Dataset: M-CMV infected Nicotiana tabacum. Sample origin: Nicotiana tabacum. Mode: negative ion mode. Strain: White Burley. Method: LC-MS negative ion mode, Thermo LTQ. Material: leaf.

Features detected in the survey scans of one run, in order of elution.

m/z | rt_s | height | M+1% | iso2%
586.6 | 300 | 1.2e3 | - | -
605.5 | 300 | 1.1e3 | - | -
258.4 | 300 | 1.0e3 | - | -
519.3 | 301 | 6.2e3 | 53 | -
341.2 | 301 | 4.7e3 | - | -
444.3 | 301 | 2.6e3 | - | -
631.2 | 301 | 2.6e3 | - | -
320.5 | 301 | 1.5e3 | - | -
589.4 | 301 | 1.4e3 | - | -
522.7 | 301 | 1.4e3 | - | -
142.1 | 301 | 1.4e3 | - | -
559.5 | 301 | 1.3e3 | - | -
863.3 | 301 | 1.3e3 | - | -
452.6 | 301 | 1.2e3 | - | -
967.7 | 301 | 1.1e3 | - | -
884.7 | 301 | 1.1e3 | - | -
841.6 | 301 | 9.9e2 | - | -
633.3 | 301 | 9.8e2 | - | -
410.4 | 301 | 3.1e3 | - | -
388.3 | 301 | 2.6e3 | - | -
832.7 | 301 | 2.3e3 | - | -
587.4 | 301 | 1.2e3 | - | -
745.4 | 301 | 1.1e3 | - | -
424.4 | 302 | 3.4e3 | - | -
282.6 | 302 | 2.1e3 | - | -
488.8 | 302 | 1.7e3 | - | -
426.3 | 302 | 1.6e3 | - | -
457.3 | 302 | 1.5e3 | - | -
453.5 | 302 | 1.4e3 | - | -
541.4 | 302 | 1.4e3 | - | -
741.4 | 302 | 1.3e3 | - | -
746.5 | 302 | 1.3e3 | - | -
462.8 | 302 | 1.0e3 | - | -
665.2 | 302 | 3.1e3 | 39 | -
791.5 | 302 | 1.5e3 | - | -
427.7 | 302 | 1.4e3 | - | -
220.3 | 302 | 1.3e3 | - | -
672.6 | 302 | 1.2e3 | - | -
785.7 | 302 | 1.2e3 | - | -
707.3 | 303 | 6.8e3 | 46 | -
239.1 | 303 | 6.2e3 | - | -
387.4 | 303 | 4.8e3 | - | -
221.2 | 303 | 3.7e3 | - | -
729.4 | 303 | 1.8e3 | - | -
442.7 | 303 | 1.5e3 | - | -
557.4 | 303 | 1.4e3 | - | -
566.3 | 303 | 1.3e3 | - | -
513.2 | 303 | 1.2e3 | - | -
940.5 | 303 | 1.1e3 | - | -
176.3 | 303 | 1.1e3 | - | -
526.6 | 303 | 1.1e3 | - | -
571.6 | 303 | 1.1e3 | - | -
445.4 | 303 | 8.3e3 | - | -
250.3 | 303 | 8.3e3 | - | -
474.8 | 303 | 5.7e3 | - | -
413.0 | 303 | 3.3e3 | - | -
698.2 | 303 | 2.1e3 | - | -
647.4 | 303 | 2.1e3 | - | -
802.4 | 303 | 1.8e3 | - | -
790.9 | 303 | 1.6e3 | - | -
716.3 | 303 | 1.5e3 | - | -
603.4 | 303 | 1.5e3 | - | -
847.5 | 303 | 1.1e3 | - | -
657.3 | 303 | 1.0e3 | - | -
805.5 | 303 | 1.0e3 | - | -
485.5 | 303 | 5.8e3 | 32 | -
328.6 | 303 | 2.1e3 | - | -
937.5 | 303 | 1.9e3 | - | -
663.4 | 303 | 1.8e3 | - | -
421.2 | 303 | 1.6e3 | - | -
548.5 | 303 | 1.5e3 | - | -
713.5 | 303 | 1.4e3 | - | -
631.5 | 303 | 1.4e3 | - | -
687.2 | 303 | 1.3e3 | - | -
653.5 | 303 | 1.1e3 | - | -
287.3 | 304 | 8.6e3 | - | -
368.5 | 304 | 1.4e3 | - | -
264.3 | 304 | 1.4e3 | - | -
730.4 | 304 | 1.1e3 | - | -
280.3 | 304 | 4.0e3 | - | -
111.1 | 304 | 3.4e3 | - | -
247.1 | 304 | 2.5e3 | - | -
620.9 | 304 | 2.4e3 | - | -
356.6 | 304 | 2.1e3 | - | -
769.5 | 304 | 2.1e3 | - | -
591.4 | 304 | 1.9e3 | - | -
398.6 | 304 | 1.7e3 | - | -
418.3 | 304 | 1.4e3 | - | -
813.4 | 304 | 1.3e3 | - | -
675.2 | 304 | 1.3e3 | - | -
478.5 | 304 | 1.1e3 | - | -
511.4 | 304 | 1.0e3 | - | -
409.1 | 305 | 6.8e3 | - | -
483.4 | 305 | 6.5e3 | 46 | -
243.1 | 305 | 5.5e3 | 26 | 25
400.5 | 305 | 2.6e3 | - | -
425.4 | 305 | 2.1e3 | - | -
743.1 | 305 | 2.0e3 | - | -
344.4 | 305 | 1.7e3 | - | -
479.5 | 305 | 1.6e3 | - | -
